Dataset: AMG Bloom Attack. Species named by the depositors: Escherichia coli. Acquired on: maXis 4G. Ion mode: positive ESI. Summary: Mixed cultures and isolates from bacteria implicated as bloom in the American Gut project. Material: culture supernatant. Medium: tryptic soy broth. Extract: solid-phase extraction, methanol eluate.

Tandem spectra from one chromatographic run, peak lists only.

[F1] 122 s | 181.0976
90.9508 13
95.9713 8
112.9600 9
113.9581 12
125.0723 38
126.0725 10
126.9559 14
148.0058 12
148.9919 9
153.0844 9
161.0436 14
169.0664 12
172.1774 12
181.0994 100

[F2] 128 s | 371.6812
84.0811 9
91.0535 6
136.0758 100
137.0781 6
147.0759 4
157.1042 7
188.1118 5
195.1118 5
239.0953 5
275.1535 5
292.1847 6
293.1813 4
320.1757 8

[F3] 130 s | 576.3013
110.0717 31
155.0928 25
217.1216 27
235.1190 23
245.1289 14
266.1253 27
314.1721 100
315.1720 15
363.1780 12
419.7210 30
420.2207 14
428.2167 14
468.2460 15
576.3012 41

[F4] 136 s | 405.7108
84.0438 6
84.0801 8
91.0541 9
119.0490 10
120.0806 9
129.1015 14
130.0485 6
136.0754 100
137.0780 7
147.0442 12
147.0762 11
181.0977 13
244.1287 38
391.1990 8

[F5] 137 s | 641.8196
110.0706 23
155.0902 11
166.0601 14
217.1183 55
235.1179 21
266.1245 15
269.1068 42
314.1712 100
315.1780 11
363.1815 14
397.1645 21
485.2395 20
533.7681 13
641.8201 45

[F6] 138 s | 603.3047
130.0483 9
136.0736 13
147.0737 21
169.1318 10
197.1254 10
227.1002 5
233.1265 11
244.1258 84
245.1294 6
314.1695 5
407.1851 11
504.2384 6
603.3051 100

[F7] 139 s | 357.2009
84.0409 50
84.0774 31
86.0934 100
102.0512 24
129.0977 65
130.0461 26
148.0551 69
213.1401 24
226.1114 73
227.1337 12
244.1575 12
261.1353 25
339.1919 22
342.2375 19

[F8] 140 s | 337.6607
84.0396 8
130.0426 18
136.0677 11
143.1099 73
144.1138 4
147.0681 23
171.1034 15
227.0900 13
233.1160 21
244.1157 100
245.1184 9
261.1085 15
268.1511 5

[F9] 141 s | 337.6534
84.0374 8
130.0399 17
136.0648 11
143.1066 79
144.1093 5
147.0652 21
171.0995 17
227.0855 12
233.1112 22
244.1107 100
245.1136 8
261.1040 15

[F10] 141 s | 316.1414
84.0381 13
104.0439 18
112.0778 17
120.0708 10
129.0924 15
130.0400 9
183.1104 15
188.0800 18
200.1338 19
213.0703 11
227.0949 10
229.1370 35
240.1167 10
272.1144 100

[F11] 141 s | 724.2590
120.0718 27
157.0852 17
167.0694 16
185.0772 25
189.0730 22
217.0653 38
428.1813 34
437.1694 95
438.1729 21
508.2002 22
601.2148 16
619.2271 25
722.2612 19
724.2589 100

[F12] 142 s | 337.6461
84.0358 8
116.0596 5
130.0372 15
136.0611 11
143.1037 79
144.1062 6
147.0610 25
171.0956 15
227.0802 17
233.1046 21
244.1059 100
245.1060 10
261.0982 14
268.1412 6

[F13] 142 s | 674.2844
130.0372 4
136.0624 5
143.1033 6
147.0613 16
227.0800 5
233.1058 14
244.1052 100
245.1082 10
261.0979 8
268.1401 6
431.1857 5
504.1958 69
505.1976 17
674.2836 16

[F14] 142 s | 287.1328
112.0754 13
113.0590 4
116.0587 100
120.0688 15
127.0736 13
142.0833 30
155.0651 8
156.0789 5
157.0920 4
169.0915 11
186.1176 17
197.0833 7
214.1086 59
215.1112 6

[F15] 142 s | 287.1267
112.0730 12
113.0576 7
116.0565 100
120.0659 15
127.0711 11
142.0807 36
155.0638 7
156.0764 4
157.0905 5
169.0883 12
186.1133 18
197.0801 5
214.1043 57
215.1053 6

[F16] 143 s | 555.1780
120.0661 9
130.0338 7
136.0590 12
147.0589 17
183.1280 10
211.1192 12
227.0757 4
244.1004 100
245.0845 73
246.0875 7
283.1102 8
310.1765 7
343.1575 6
553.2682 60

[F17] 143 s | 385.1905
86.0842 6
127.0683 8
155.0594 11
215.1088 100
216.1112 8
268.1281 4
272.1221 36
385.1902 10

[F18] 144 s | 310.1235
84.0692 14
104.0375 73
116.0537 8
120.0636 17
129.0841 14
130.0662 11
147.0917 19
217.1027 15
226.1226 11
244.1308 100
245.1099 12
286.1240 5

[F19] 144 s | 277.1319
84.0321 57
86.0839 96
98.0455 9
115.0702 12
120.0642 23
130.0313 49
136.0562 13
147.0551 17
169.1089 26
183.1235 36
197.1015 17
211.1139 100
227.0703 28
244.0948 59

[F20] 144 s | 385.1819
86.0822 11
127.0652 19
155.0566 16
169.1059 4
171.0843 5
215.1042 100
216.1069 9
268.1222 5
272.1164 35
385.1831 9

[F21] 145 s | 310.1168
84.0666 30
86.0823 11
104.0355 86
116.0502 19
120.0614 31
129.0805 12
130.0323 7
147.0886 21
217.0972 17
226.1196 9
238.0914 8
244.1251 100
245.0873 9
245.1229 9

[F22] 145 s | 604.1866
116.0490 14
136.0501 40
169.1024 36
197.0920 18
227.0609 24
233.0859 14
245.0689 6
261.0765 20
326.1100 10
360.1250 15
441.1517 11
489.1440 53
490.1471 11
604.1867 100

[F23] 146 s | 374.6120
84.0262 12
84.0632 10
102.0338 10
104.0310 12
130.0598 8
147.0828 17
167.0473 66
185.0542 35
215.0407 11
217.0888 20
233.0479 40
244.1156 100
245.0830 10
245.1115 11

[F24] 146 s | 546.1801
116.0467 21
136.0479 31
143.0884 12
171.0772 7
233.0805 56
234.0831 6
261.0698 80
262.0732 12
268.1104 13
279.0776 12
376.1101 100
377.1127 22
403.1492 5
431.1381 4

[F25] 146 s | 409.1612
83.0434 23
86.0786 47
139.0943 92
153.0704 16
167.0829 49
169.0995 11
195.0731 100
196.0758 12
197.0872 15
199.1400 29
215.0938 57
216.0809 14
244.0806 21
298.1149 21

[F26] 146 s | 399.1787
86.0792 15
116.0470 6
143.0878 9
171.0778 6
183.1111 12
215.0920 5
229.1080 100
230.1097 7
266.0595 14
351.1294 15
352.1355 4

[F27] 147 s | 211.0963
86.0766 13
87.0803 1
97.0436 1
98.0375 5
114.0653 2
138.0963 5
153.0288 1
154.0387 9
155.0406 1
155.1206 3
166.0850 1
183.1077 13
184.1119 2
211.0962 100

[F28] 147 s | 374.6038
84.0249 14
84.0612 9
102.0311 10
104.0288 11
120.0526 9
147.0794 15
167.0438 74
185.0502 36
215.0367 11
217.0842 21
233.0422 43
244.1099 100
245.0756 12
245.0912 12

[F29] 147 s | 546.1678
116.0437 24
136.0444 45
143.0857 13
183.1078 11
211.0970 10
215.0903 13
233.0758 56
261.0641 93
262.0672 12
268.1039 15
279.0700 14
286.1120 53
376.1014 100
377.1042 18

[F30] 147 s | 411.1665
83.0411 8
86.0766 9
112.0862 10
139.0911 19
153.0669 31
167.0805 13
169.0952 18
181.0570 8
195.0685 23
197.0837 36
215.0899 100
216.0928 9
298.1083 42
411.1670 20

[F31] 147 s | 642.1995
115.0602 13
143.0860 6
198.0789 10
212.0538 8
226.0675 30
244.0753 10
245.0582 13
355.0800 10
455.1116 8
472.1328 100
473.1363 24
525.1492 12
640.2188 20
642.1982 18

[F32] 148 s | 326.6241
84.0231 8
86.0747 35
130.0169 16
147.0400 25
169.0916 25
185.1190 41
191.1004 5
197.0799 17
211.0915 4
213.1069 19
227.0463 16
244.0689 100
245.0711 8
310.1358 15

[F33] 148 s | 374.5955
84.0583 19
86.0750 16
102.0299 17
116.0418 37
120.0497 24
130.0541 13
147.0764 17
167.0400 80
185.0469 30
215.0346 13
217.0785 27
233.0354 44
244.1043 100
245.0888 22

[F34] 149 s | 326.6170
84.0214 6
86.0729 37
130.0146 16
147.0367 21
169.0882 23
185.1154 40
191.0953 4
197.0754 15
211.0871 4
213.1023 17
227.0411 15
244.0636 100
245.0658 8
310.1290 13

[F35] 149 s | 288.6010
83.0376 4
86.0724 25
110.0413 100
111.0440 6
116.0390 69
138.0286 5
178.0858 23
223.0958 38
251.0830 43
252.0842 5

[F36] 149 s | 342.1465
86.0728 17
183.0993 7
211.0874 10
229.0927 100
230.0953 5
342.1456 14

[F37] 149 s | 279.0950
86.0728 90
87.0757 6
120.0480 100
121.0514 6
166.0412 13
279.0948 11

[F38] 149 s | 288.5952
86.0711 27
110.0389 100
111.0410 6
116.0365 82
161.0625 4
178.0822 21
183.0965 4
223.0906 48
224.0930 6
251.0772 57
252.0801 7

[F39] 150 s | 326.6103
84.0194 8
86.0713 38
130.0116 14
147.0333 25
169.0849 23
185.1113 43
191.0911 5
197.0718 18
211.0835 4
213.0981 18
227.0374 18
244.0586 100
245.0614 9
310.1230 15

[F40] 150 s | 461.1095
86.0711 4
110.0385 17
157.0511 11
178.0812 6
205.0408 13
223.0910 11
229.0879 100
230.0908 13
233.0277 6
251.0770 23

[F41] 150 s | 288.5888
86.0693 29
110.0366 100
111.0389 5
116.0340 88
138.0231 4
161.0588 4
178.0782 20
223.0858 49
224.0882 5
251.0720 60
252.0743 9

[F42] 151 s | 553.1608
86.0690 8
167.0299 13
183.0916 8
184.0514 7
211.0785 10
212.0368 18
229.0830 49
230.0420 7
239.0659 8
309.0483 12
325.0852 21
343.0895 10
440.1124 22
553.1605 100

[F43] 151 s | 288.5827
86.0675 31
110.0342 100
111.0371 4
116.0316 92
138.0201 4
161.0552 5
178.0744 18
206.0604 4
223.0810 49
224.0846 5
251.0667 60
252.0695 7

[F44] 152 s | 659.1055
120.0383 6
171.0522 6
217.0565 20
245.0268 100
246.0307 10
268.0704 11
387.1016 9
392.0422 4
415.0873 14
489.0603 61
490.0633 16
560.0731 4
659.1066 23

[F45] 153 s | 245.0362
98.0220 3
103.0158 3
120.0116 3
120.0353 46
121.0394 3
126.0299 3
130.9986 3
137.0190 3
153.0066 6
154.0154 48
155.0181 2
172.0475 5
217.0517 16
245.0366 100

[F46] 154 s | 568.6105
84.0469 4
86.0616 7
115.0402 5
129.0506 9
133.0080 4
198.0456 8
213.0028 9
226.0289 24
230.0219 100
231.0240 11
339.0677 9
468.0582 6

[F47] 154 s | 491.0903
86.0616 4
136.0211 24
229.0632 100
230.0659 13
235.0508 13
263.0361 8
351.0624 5

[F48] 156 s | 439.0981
86.0582 34
116.0189 21
183.0686 51
184.0713 7
211.0513 100
212.0539 11
229.0537 32
230.0565 4
324.0851 54
325.0868 8
326.0640 35
327.0663 5
439.0979 65

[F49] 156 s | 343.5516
86.0581 19
112.0381 23
116.0210 19
127.0296 28
142.0340 44
156.0237 15
169.0344 25
183.0713 12
186.0531 20
197.0144 17
214.0350 54
229.0543 100
230.0525 17
311.0486 12

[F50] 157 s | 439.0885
86.0565 34
98.0145 4
116.0163 20
183.0648 53
184.0679 5
211.0469 100
212.0495 12
229.0490 37
230.0513 4
324.0787 53
325.0807 9
326.0574 34
327.0584 5
439.0894 65

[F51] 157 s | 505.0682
86.0566 8
136.0123 25
229.0490 100
230.0070 7
230.0513 11
249.0440 11

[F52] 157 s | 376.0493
86.0565 6
110.0200 5
120.0248 38
217.0325 19
229.0491 100
230.0517 9
245.0144 20
376.0485 29

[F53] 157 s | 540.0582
86.0562 24
141.0368 11
155.0461 14
183.0279 9
183.0640 13
200.0471 60
201.0500 7
211.0457 9
215.0394 100
216.0413 12
228.0293 16
308.0546 8
409.0551 6
537.0576 8

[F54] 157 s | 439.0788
86.0546 31
116.0142 19
183.0606 43
184.0631 5
211.0422 100
212.0444 10
213.0562 6
229.0444 39
324.0715 52
325.0743 9
326.0506 33
327.0522 7
439.0790 63

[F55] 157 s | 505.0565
86.0542 8
136.0097 23
226.0108 4
229.0439 100
230.0025 20
230.0471 12
249.0398 10

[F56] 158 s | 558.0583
263.0119 30
264.0143 5
360.0175 100
361.0197 22

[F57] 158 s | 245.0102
86.0565 4
98.0112 18
120.0208 57
121.0273 6
148.0019 3
152.9883 5
153.9982 50
154.9979 7
172.0298 5
175.0041 4
217.0283 12
225.9917 3
236.7643 3
245.0103 100

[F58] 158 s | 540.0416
86.0536 25
141.0328 8
155.0414 13
183.0217 7
183.0592 15
195.0159 6
200.0410 58
201.0389 7
211.0402 11
215.0330 100
216.0352 13
228.0215 13
308.0447 10
409.0444 7

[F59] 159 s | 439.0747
86.0536 48
98.0119 6
116.0130 27
120.0208 6
183.0587 57
211.0402 100
212.0421 15
213.0536 7
229.0417 53
324.0686 55
325.0729 9
326.0473 38
327.0491 7
439.0742 61

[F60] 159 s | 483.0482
84.0027 9
86.0539 14
98.0107 5
116.0128 7
125.9946 5
183.0599 20
211.0385 13
212.0404 4
215.0331 100
216.0353 14
294.0358 5
308.0432 6
391.0377 4
409.0428 5
